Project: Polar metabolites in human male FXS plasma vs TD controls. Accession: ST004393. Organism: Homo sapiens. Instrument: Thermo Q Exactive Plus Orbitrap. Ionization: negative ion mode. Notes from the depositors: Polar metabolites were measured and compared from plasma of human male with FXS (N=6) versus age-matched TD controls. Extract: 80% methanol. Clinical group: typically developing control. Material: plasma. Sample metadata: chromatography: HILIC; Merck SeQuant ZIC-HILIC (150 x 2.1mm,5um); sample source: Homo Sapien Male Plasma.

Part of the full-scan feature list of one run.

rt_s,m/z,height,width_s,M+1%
556,151.983,2.4e5,13,-
556,94.976,2.2e5,12,-
556,520.940,1.4e5,21,-
558,260.999,3.6e5,13,5
558,146.017,3.5e5,12,-
558,102.026,1.8e5,14,-
558,233.078,8.2e4,11,-
559,75.007,7.2e5,26,-
559,120.011,6.6e5,14,-
559,247.031,1.4e5,13,-
559,94.970,7.0e4,7,-
559,155.045,6.8e4,36,-
561,133.051,8.2e5,6,-
561,92.024,7.4e5,16,-
561,108.019,5.1e5,13,-
561,158.046,2.5e5,6,-
561,120.019,2.2e5,6,-
561,213.089,2.0e5,16,-
561,94.003,2.0e5,13,-
561,152.045,2.0e5,14,-
561,108.038,2.0e5,14,-
561,156.056,1.7e5,13,-
561,134.071,1.7e5,16,-
561,191.057,1.7e5,13,-
561,162.077,1.6e5,6,-
561,96.055,1.6e5,14,-
561,89.013,1.5e5,14,-
561,204.088,1.2e5,23,-
561,165.077,1.2e5,7,-
561,203.093,1.2e5,14,-
561,162.030,1.1e5,6,-
561,176.046,1.1e5,4,-
561,169.051,1.1e5,17,-
561,158.071,1.1e5,16,-
561,148.062,1.0e5,26,-
561,185.046,1.0e5,13,-
561,142.040,1.0e5,16,-
561,176.082,9.8e4,13,-
561,176.057,9.7e4,14,-
561,153.030,8.7e4,6,-
561,170.046,7.9e4,25,-
561,84.942,7.3e4,17,-
561,244.084,7.3e4,7,-
561,182.046,7.0e4,9,-
561,251.105,6.7e4,16,-
561,258.921,6.7e4,72,-
562,135.030,2.3e5,13,-
562,261.029,1.4e5,12,-
564,234.932,8.6e4,14,-
566,111.008,5.0e5,10,-
566,152.001,4.4e5,117,-
566,166.017,1.5e5,87,-
566,267.066,7.8e4,59,-
566,164.071,6.8e4,6,-
566,120.995,6.6e4,6,-
568,103.002,3.8e5,17,-
568,312.899,1.5e5,82,-
568,172.949,1.4e5,16,-
568,134.972,1.4e5,36,-
568,364.889,9.5e4,78,-
568,140.011,6.8e4,14,-
569,85.028,5.2e5,9,-
569,135.030,2.1e5,10,-
569,228.089,1.9e5,6,-
569,113.034,1.6e5,56,-
569,167.057,9.2e4,6,-
569,100.003,7.8e4,25,-
569,96.044,7.1e4,7,-
569,215.093,7.0e4,9,-
569,222.078,6.6e4,6,-
570,294.888,2.3e5,82,-
571,113.023,7.4e5,121,-
571,155.946,6.7e5,88,-
571,233.924,5.6e5,82,-
571,234.921,3.7e5,81,-
571,174.961,2.8e5,85,-
571,311.902,2.3e5,81,15
571,94.992,1.8e5,20,-
571,132.038,6.5e4,6,-
572,133.051,5.6e5,4,-
572,194.939,3.0e5,40,-
572,154.061,2.2e5,89,-
572,74.992,1.7e5,48,-
572,89.013,1.4e5,10,-
572,176.046,1.0e5,10,-
572,95.009,8.6e4,53,-
572,162.959,7.8e4,19,-
572,313.931,7.1e4,40,-
572,187.097,6.8e4,9,-
574,75.007,5.9e5,10,-
574,156.943,4.5e5,85,-
574,293.891,3.8e5,81,11
574,274.141,1.1e5,12,-
574,172.964,9.9e4,22,-
575,120.995,6.9e4,10,-
577,163.024,2.0e5,17,-
577,172.950,1.2e5,27,-
577,134.959,7.2e4,39,-
577,228.915,6.7e4,29,-
578,76.003,1.1e5,7,-
